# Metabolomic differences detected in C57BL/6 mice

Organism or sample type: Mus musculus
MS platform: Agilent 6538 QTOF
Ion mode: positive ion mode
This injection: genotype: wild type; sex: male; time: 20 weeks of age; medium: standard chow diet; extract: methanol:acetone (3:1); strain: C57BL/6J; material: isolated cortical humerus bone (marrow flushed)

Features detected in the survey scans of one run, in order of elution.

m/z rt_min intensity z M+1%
161.101 22.32 2.6e3 - -
213.139 22.32 2.4e3 - -
218.103 22.32 1.6e3 - -
301.895 22.32 1.6e3 - -
208.886 22.32 1.5e3 - -
175.952 22.35 2.6e3 - -
371.876 22.35 1.1e3 - -
176.062 22.37 2.6e3 - -
116.106 22.37 2.2e3 - -
453.157 22.37 1.9e3 - -
464.885 22.37 1.9e3 - -
439.863 22.37 1.2e3 - -
563.812 22.37 1.1e3 - -
206.890 22.39 2.6e3 - -
271.147 22.39 1.1e3 - -
184.883 22.41 7.7e3 - -
550.620 22.41 5.0e3 - -
532.877 22.41 1.6e3 - -
557.866 22.41 1.5e3 - -
631.802 22.41 1.3e3 - -
658.817 22.41 1.3e3 - -
463.296 22.41 1.2e3 - -
295.147 22.44 2.8e3 - -
355.279 22.44 1.7e3 - -
252.871 22.44 1.7e3 - -
699.783 22.44 1.4e3 - -
240.230 22.44 1.3e3 - -
353.910 22.44 1.2e3 - -
285.329 22.46 4.1e3 - -
447.901 22.46 3.5e3 - -
311.923 22.46 3.2e3 - -
213.144 22.46 3.0e3 - -
296.289 22.46 2.4e3 - -
146.978 22.46 2.3e3 - -
282.271 22.46 2.1e3 - -
666.831 22.46 1.8e3 - -
315.187 22.46 1.8e3 - -
326.373 22.46 1.5e3 - -
658.826 22.46 1.3e3 - -
320.862 22.46 1.2e3 - -
651.855 22.48 2.7e3 - -
505.852 22.48 2.6e3 - -
625.863 22.48 2.4e3 - -
557.874 22.48 2.3e3 - -
165.135 22.48 1.5e3 - -
260.942 22.48 1.3e3 - -
289.119 22.50 3.5e3 - -
573.840 22.50 2.6e3 - -
369.880 22.50 2.3e3 - -
369.258 22.50 1.7e3 - -
273.160 22.50 1.7e3 - -
394.883 22.50 1.7e3 - -
333.144 22.50 1.5e3 - -
427.839 22.50 1.2e3 - -
437.867 22.53 3.9e3 - -
522.586 22.53 2.7e3 - -
480.834 22.53 1.7e3 - -
412.844 22.53 1.5e3 - -
532.869 22.53 1.5e3 - -
267.113 22.53 1.5e3 - -
615.828 22.53 1.2e3 - -
151.126 22.55 5.1e3 - -
162.992 22.55 3.8e3 - -
862.779 22.55 1.5e3 - -
379.907 22.57 2.9e3 - -
777.808 22.57 2.4e3 - -
268.257 22.57 2.4e3 - -
683.812 22.57 1.5e3 - -
342.862 22.57 1.4e3 - -
343.216 22.57 1.3e3 - -
752.785 22.57 1.3e3 - -
185.887 22.57 1.2e3 - -
515.882 22.60 3.6e3 - -
546.823 22.60 2.3e3 - -
306.158 22.60 1.3e3 - -
317.116 22.60 1.2e3 - -
478.838 22.62 1.9e3 - -
153.120 22.62 1.8e3 - -
835.759 22.62 1.5e3 - -
204.058 22.62 1.4e3 - -
830.796 22.62 1.3e3 - -
379.913 22.64 2.9e3 - -
368.417 22.64 2.8e3 - -
505.852 22.64 2.3e3 - -
761.829 22.64 1.9e3 - -
871.810 22.64 1.3e3 - -
365.133 22.64 1.2e3 - -
177.010 22.64 1.2e3 - -
447.894 22.66 4.6e3 - -
116.106 22.66 2.6e3 - -
149.110 22.66 2.2e3 - -
231.053 22.66 2.0e3 - -
303.135 22.66 1.9e3 - -
282.277 22.66 1.6e3 - -
548.818 22.66 1.5e3 - -
269.991 22.66 1.5e3 - -
955.757 22.66 1.3e3 - -
326.889 22.66 1.2e3 - -
1134.730 22.66 1.2e3 - -
184.887 22.69 4.9e3 - -
693.843 22.69 3.3e3 - -
551.624 22.69 2.6e3 - -
215.119 22.69 2.4e3 - -
394.876 22.69 2.2e3 - -
163.125 22.69 1.6e3 - -
667.837 22.69 1.6e3 - -
494.558 22.69 1.4e3 - -
887.766 22.69 1.3e3 - -
271.147 22.69 1.3e3 - -
304.292 22.69 1.2e3 - -
583.873 22.71 3.5e3 - -
641.825 22.71 3.2e3 - -
489.882 22.71 2.3e3 - -
410.847 22.71 2.3e3 - -
421.896 22.71 2.2e3 - -
163.130 22.71 1.8e3 - -
650.852 22.71 1.5e3 - -
736.831 22.71 1.5e3 - -
453.157 22.71 1.2e3 - -
1023.749 22.71 1.2e3 - -
121.964 22.71 1.2e3 - -
104.104 22.73 7.6e3 - -
109.081 22.73 2.3e3 - -
557.866 22.73 2.2e3 - -
872.810 22.73 1.6e3 - -
111.088 22.73 1.6e3 - -
965.784 22.73 1.4e3 - -
616.804 22.73 1.4e3 - -
903.745 22.73 1.2e3 - -
625.854 22.75 3.3e3 - -
845.788 22.75 2.5e3 - -
709.819 22.75 2.5e3 - -
761.839 22.75 2.3e3 - -
231.058 22.75 1.9e3 - -
684.795 22.75 1.9e3 - -
1049.749 22.75 1.7e3 - -
948.797 22.75 1.7e3 - -
228.954 22.75 1.6e3 - -
430.382 22.75 1.5e3 - -
168.156 22.75 1.5e3 - -
912.771 22.75 1.4e3 - -
165.139 22.75 1.3e3 - -
1185.723 22.75 1.3e3 - -
860.735 22.75 1.2e3 - -
939.782 22.75 1.2e3 1 93
1175.697 22.75 1.1e3 - -
651.855 22.78 2.9e3 - -
777.799 22.78 2.7e3 - -
298.340 22.78 1.4e3 - -
1048.743 22.78 1.3e3 - -
1066.741 22.78 1.3e3 - -
588.807 22.78 1.2e3 - -
149.115 22.78 1.2e3 - -
744.839 22.80 4.1e3 - -
641.833 22.80 2.2e3 - -
802.797 22.80 2.2e3 - -
1117.731 22.80 1.6e3 - -
928.736 22.80 1.4e3 - -
269.985 22.80 1.4e3 - -
153.116 22.80 1.3e3 - -
887.778 22.80 1.2e3 - -
176.141 22.82 4.3e3 - -
557.874 22.82 2.6e3 - -
923.803 22.82 2.5e3 - -
954.747 22.82 2.0e3 - -
820.772 22.82 1.6e3 - -
369.258 22.82 1.5e3 - -
438.187 22.82 1.3e3 - -
453.164 22.82 1.3e3 - -
643.826 22.82 1.2e3 - -
128.952 22.82 1.1e3 - -
404.912 22.85 7.5e3 - -
705.573 22.85 2.0e3 1 45
776.800 22.85 1.6e3 - -
326.895 22.85 1.3e3 - -
744.848 22.87 4.9e3 - -
558.852 22.87 2.8e3 - -
116.102 22.87 2.8e3 - -
786.826 22.87 2.6e3 - -
462.870 22.87 2.4e3 - -
718.845 22.87 2.2e3 - -
104.954 22.89 4.4e3 - -
231.053 22.89 2.4e3 - -
913.775 22.89 2.0e3 1 48
522.586 22.89 1.9e3 - -
172.089 22.89 1.6e3 - -
310.303 22.89 1.5e3 - -
412.851 22.89 1.5e3 - -
897.805 22.89 1.5e3 - -
472.898 22.91 7.2e3 - -
422.875 22.91 3.5e3 - -
557.866 22.91 2.1e3 - -
981.766 22.91 1.8e3 1 62
1090.717 22.91 1.6e3 - -
616.813 22.91 1.5e3 - -
897.790 22.91 1.4e3 - -
449.352 22.91 1.2e3 - -
228.949 22.94 1.6e3 - -
291.116 22.94 1.5e3 - -
1024.733 22.96 1.6e3 - -
803.813 22.96 1.3e3 - -
354.886 22.98 2.2e3 - -
149.115 22.98 1.4e3 - -
399.305 22.98 1.3e3 - -
165.135 22.98 1.2e3 - -
682.794 23.00 2.6e3 - -
106.955 23.00 2.3e3 - -
614.810 23.00 2.2e3 - -
980.758 23.00 1.5e3 - -
609.879 23.00 1.3e3 - -
341.260 23.00 1.3e3 - -
530.855 23.03 2.6e3 - -
410.854 23.03 2.1e3 - -
752.785 23.03 1.9e3 - -
228.954 23.03 1.7e3 - -
329.188 23.03 1.2e3 - -
286.900 23.03 1.2e3 - -
499.894 23.03 1.2e3 - -
282.277 23.05 2.1e3 - -
332.325 23.05 2.1e3 - -
708.800 23.05 1.7e3 - -
888.755 23.05 1.4e3 - -
792.758 23.05 1.3e3 - -
750.783 23.07 2.5e3 - -
818.770 23.07 2.3e3 - -
820.762 23.07 1.7e3 - -
438.187 23.07 1.6e3 - -
736.840 23.07 1.4e3 - -
1008.792 23.09 1.5e3 - -
1158.707 23.09 1.4e3 - -
168.151 23.09 1.4e3 - -
996.724 23.09 1.3e3 - -
394.876 23.12 2.0e3 - -
240.230 23.12 2.0e3 - -
317.116 23.12 1.5e3 - -
724.768 23.12 1.5e3 - -
173.076 23.12 1.2e3 - -
404.912 23.14 6.9e3 - -
215.119 23.14 3.0e3 - -
354.892 23.14 2.4e3 - -
786.826 23.14 2.1e3 - -
315.187 23.14 1.6e3 - -
954.755 23.14 1.6e3 - -
548.818 23.14 1.5e3 - -
1116.727 23.14 1.4e3 - -
800.848 23.14 1.2e3 - -
447.901 23.16 3.5e3 - -
259.108 23.16 3.2e3 - -
830.796 23.16 3.2e3 - -
666.822 23.16 3.0e3 - -
886.762 23.16 2.1e3 - -
191.024 23.16 1.4e3 - -
199.125 23.16 1.3e3 - -
139.104 23.19 5.3e3 - -
162.992 23.19 4.8e3 - -
598.842 23.19 4.4e3 - -
462.862 23.19 2.4e3 - -
776.800 23.19 1.5e3 - -
1210.714 23.19 1.4e3 - -
1126.761 23.19 1.3e3 - -
1226.698 23.19 1.2e3 - -
446.893 23.19 1.2e3 - -
172.089 23.19 1.2e3 - -
641.833 23.21 1.9e3 - -
610.902 23.21 1.4e3 - -
956.746 23.21 1.3e3 - -
652.894 23.21 1.3e3 - -
1064.719 23.21 1.3e3 - -
1043.789 23.21 1.2e3 - -
761.829 23.23 1.9e3 - -
460.912 23.23 1.3e3 - -
412.851 23.23 1.3e3 - -
488.867 23.25 7.6e3 - -
694.824 23.25 3.2e3 - -
734.812 23.25 2.4e3 - -
844.782 23.25 1.8e3 - -
126.973 23.25 1.7e3 - -
940.799 23.25 1.6e3 - -
1220.751 23.25 1.6e3 - -
499.901 23.25 1.3e3 - -
528.902 23.25 1.3e3 - -
596.886 23.28 1.5e3 - -
176.141 23.30 4.5e3 - -
116.102 23.30 3.2e3 - -
787.831 23.30 2.9e3 - -
870.783 23.30 2.5e3 - -
1236.720 23.30 2.1e3 - -
168.156 23.30 2.0e3 - -
111.088 23.30 2.0e3 - -
163.130 23.30 1.7e3 - -
1022.733 23.30 1.6e3 - -
650.852 23.30 1.6e3 - -
896.785 23.32 5.6e3 - -
812.830 23.32 3.7e3 - -
948.804 23.32 2.8e3 - -
938.770 23.32 2.5e3 - -
1074.747 23.32 2.0e3 - -
718.845 23.32 1.7e3 - -
609.871 23.32 1.6e3 - -
1033.774 23.32 1.5e3 - -
965.793 23.32 1.5e3 - -
252.965 23.32 1.4e3 - -
704.861 23.32 1.4e3 - -
1101.771 23.32 1.3e3 - -
394.883 23.32 1.3e3 - -
1194.746 23.32 1.3e3 - -
312.040 23.32 1.2e3 - -
1092.726 23.32 1.2e3 - -
1262.730 23.32 1.2e3 1 107
365.127 23.32 1.1e3 - -
228.949 23.34 2.3e3 - -
231.058 23.34 1.7e3 - -
954.744 23.34 1.7e3 - -
600.835 23.34 1.5e3 - -
1144.765 23.34 1.4e3 - -
406.944 23.34 1.3e3 - -
336.925 23.37 7.7e3 - -
352.890 23.37 7.5e3 - -
762.809 23.37 3.1e3 - -
626.838 23.37 2.7e3 - -
854.815 23.37 2.6e3 - -
752.776 23.37 1.9e3 - -
1152.766 23.37 1.9e3 - -
353.047 23.37 1.3e3 - -
1117.734 23.37 1.3e3 - -
172.984 23.37 1.2e3 - -
828.802 23.39 6.7e3 1 22
139.100 23.39 5.2e3 - -
880.816 23.39 3.3e3 1 44
991.792 23.39 2.3e3 - -
1127.763 23.39 1.9e3 - -
897.806 23.39 1.4e3 - -
392.930 23.39 1.3e3 - -
1288.735 23.39 1.2e3 - -
776.800 23.39 1.2e3 - -
924.820 23.39 1.2e3 - -
760.812 23.41 7.3e3 - -
676.854 23.41 7.2e3 1 17
1100.748 23.41 3.6e3 - -
1016.788 23.41 2.5e3 - -
802.797 23.41 2.5e3 - -
898.784 23.41 2.5e3 - -
490.861 23.41 2.4e3 - -
990.788 23.41 2.1e3 - -
966.773 23.41 1.8e3 - -
635.874 23.41 1.8e3 - -
337.097 23.41 1.6e3 - -
1034.760 23.41 1.5e3 - -
897.792 23.41 1.5e3 - -
1226.691 23.41 1.4e3 1 59
556.856 23.44 5.9e3 - -
1032.761 23.44 3.5e3 - -
907.817 23.44 1.9e3 - -
291.110 23.44 1.7e3 - -
165.139 23.44 1.5e3 - -
355.279 23.44 1.3e3 - -
814.864 23.44 1.3e3 - -
1090.736 23.44 1.2e3 - -
1331.724 23.44 1.2e3 - -
840.833 23.44 1.2e3 - -
744.839 23.46 5.8e3 - -
964.773 23.46 4.8e3 - -
162.996 23.46 4.5e3 - -
855.819 23.46 3.3e3 - -
116.106 23.46 3.2e3 - -
703.855 23.46 2.6e3 - -
282.277 23.46 1.9e3 - -
732.862 23.46 1.8e3 - -
1382.718 23.46 1.7e3 - -
872.819 23.46 1.7e3 - -
153.116 23.46 1.5e3 - -
664.874 23.46 1.5e3 - -
1278.706 23.46 1.2e3 - -
1179.765 23.46 1.2e3 1 66
213.144 23.48 2.9e3 - -
1168.734 23.48 2.5e3 - -
1006.758 23.48 2.2e3 - -
1084.778 23.48 2.2e3 - -
341.260 23.48 1.2e3 - -
160.031 23.50 2.0e3 - -
682.794 23.50 2.0e3 - -
369.258 23.50 1.8e3 - -
1304.705 23.50 1.7e3 - -
1074.735 23.50 1.7e3 - -
956.740 23.50 1.4e3 - -
168.156 23.50 1.4e3 - -
296.990 23.50 1.2e3 - -
624.837 23.53 7.9e3 - -
1110.775 23.53 5.1e3 1 31
1178.761 23.53 4.0e3 - -
1246.746 23.53 3.3e3 - -
169.168 23.53 2.3e3 - -
922.802 23.53 2.0e3 - -
379.907 23.53 1.9e3 - -
1195.750 23.53 1.6e3 - -
1043.787 23.53 1.2e3 - -
1142.732 23.55 2.1e3 - -
1059.777 23.55 1.8e3 - -
886.756 23.55 1.6e3 - -
1210.723 23.55 1.4e3 - -
